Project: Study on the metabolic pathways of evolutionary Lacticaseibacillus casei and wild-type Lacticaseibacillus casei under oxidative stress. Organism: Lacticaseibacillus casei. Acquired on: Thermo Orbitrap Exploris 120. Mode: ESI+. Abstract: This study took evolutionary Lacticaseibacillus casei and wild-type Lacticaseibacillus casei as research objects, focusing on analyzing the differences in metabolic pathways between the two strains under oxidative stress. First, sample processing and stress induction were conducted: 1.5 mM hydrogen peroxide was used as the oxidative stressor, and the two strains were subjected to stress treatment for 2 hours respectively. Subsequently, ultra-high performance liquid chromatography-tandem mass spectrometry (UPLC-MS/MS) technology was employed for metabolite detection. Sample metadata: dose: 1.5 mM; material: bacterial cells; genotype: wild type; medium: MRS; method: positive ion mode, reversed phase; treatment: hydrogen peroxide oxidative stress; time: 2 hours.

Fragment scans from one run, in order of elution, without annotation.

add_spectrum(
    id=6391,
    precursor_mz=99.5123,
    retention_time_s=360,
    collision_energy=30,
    msms=[(58.0289, 100), (69.0335, 91), (75.9649, 47), (83.0856, 66)]
)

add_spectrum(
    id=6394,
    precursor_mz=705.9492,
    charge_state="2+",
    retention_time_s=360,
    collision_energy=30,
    msms=[(184.0735, 100), (309.2794, 35), (311.2941, 9), (437.2343, 9), (481.2632, 12), (525.2911, 12), (564.5072, 32), (565.5173, 19), (569.3156, 8), (1067.6047, 10), (1085.6040, 7), (1111.6711, 10), (1129.6450, 7), (1155.7231, 7)]
)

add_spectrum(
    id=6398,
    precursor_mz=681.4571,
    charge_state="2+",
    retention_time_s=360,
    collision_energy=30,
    msms=[(155.0704, 7), (177.1118, 25), (262.2527, 9), (280.2633, 10), (283.1750, 7), (309.2787, 100), (310.2817, 19), (311.2940, 15), (381.3834, 18), (539.4941, 12), (552.3322, 9), (645.6277, 31), (662.6174, 14), (663.6204, 14)]
)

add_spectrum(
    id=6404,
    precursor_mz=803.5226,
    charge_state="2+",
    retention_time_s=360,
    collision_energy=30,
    msms=[(155.0707, 13), (161.1334, 9), (177.1123, 44), (184.0734, 93), (185.0778, 9), (300.2879, 9), (305.2485, 41), (306.2512, 20), (307.2631, 100), (308.2671, 12), (311.2931, 10), (337.3106, 10), (622.6075, 26), (623.6225, 20)]
)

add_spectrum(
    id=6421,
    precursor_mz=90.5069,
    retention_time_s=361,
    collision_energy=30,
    msms=[(44.0495, 100), (45.0527, 3), (72.0809, 5)]
)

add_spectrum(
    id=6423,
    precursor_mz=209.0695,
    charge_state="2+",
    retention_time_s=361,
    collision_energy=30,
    msms=[(57.0699, 83), (117.9596, 7), (132.4939, 14), (141.4989, 7), (144.0016, 23), (153.0073, 17), (164.5146, 26), (196.9743, 18), (219.9902, 100), (220.9933, 8), (253.0373, 15), (261.0171, 28), (276.0527, 45), (317.0797, 14)]
)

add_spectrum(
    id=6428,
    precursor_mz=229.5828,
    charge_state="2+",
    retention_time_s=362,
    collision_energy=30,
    msms=[(57.0699, 97), (132.4938, 10), (144.0016, 29), (148.0869, 10), (153.0069, 15), (164.5148, 37), (185.0280, 8), (219.9902, 100), (221.9859, 10), (253.0362, 11), (261.0164, 23), (276.0526, 82), (277.0568, 12), (317.0796, 24)]
)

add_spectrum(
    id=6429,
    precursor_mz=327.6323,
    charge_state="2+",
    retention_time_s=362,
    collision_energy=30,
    msms=[(89.0598, 39), (105.0336, 34), (149.0235, 30), (194.9932, 47), (235.0265, 100), (253.0372, 53), (276.0525, 51), (301.0000, 48), (319.0112, 53), (342.0282, 35), (344.9895, 56), (383.0446, 57), (401.0527, 40), (457.1150, 65)]
)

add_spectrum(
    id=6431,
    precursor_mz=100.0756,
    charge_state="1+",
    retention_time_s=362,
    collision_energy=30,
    msms=[(59.0604, 3), (100.0757, 100)]
)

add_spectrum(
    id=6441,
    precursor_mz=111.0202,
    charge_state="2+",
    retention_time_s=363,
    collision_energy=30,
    msms=[(69.9936, 8), (78.9990, 42), (83.9967, 11), (88.0043, 24), (90.5069, 100), (91.0090, 7), (91.5046, 9), (99.5122, 56), (100.5098, 5), (111.0202, 67), (115.9640, 11), (131.5334, 6), (133.9745, 5), (138.9800, 7)]
)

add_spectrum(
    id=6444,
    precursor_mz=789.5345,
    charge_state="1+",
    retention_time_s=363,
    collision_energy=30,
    msms=[(86.0965, 1), (89.0596, 1), (184.0732, 14), (185.0770, 1), (789.5327, 100)]
)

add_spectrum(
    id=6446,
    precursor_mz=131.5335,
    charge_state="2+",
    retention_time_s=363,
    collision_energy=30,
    msms=[(78.9990, 9), (86.0964, 39), (88.0042, 11), (90.5069, 64), (91.0089, 4), (91.5046, 7), (99.5122, 51), (100.0141, 3), (100.5099, 6), (111.0202, 100), (111.5219, 8), (112.0178, 11), (131.5334, 13), (138.9800, 3)]
)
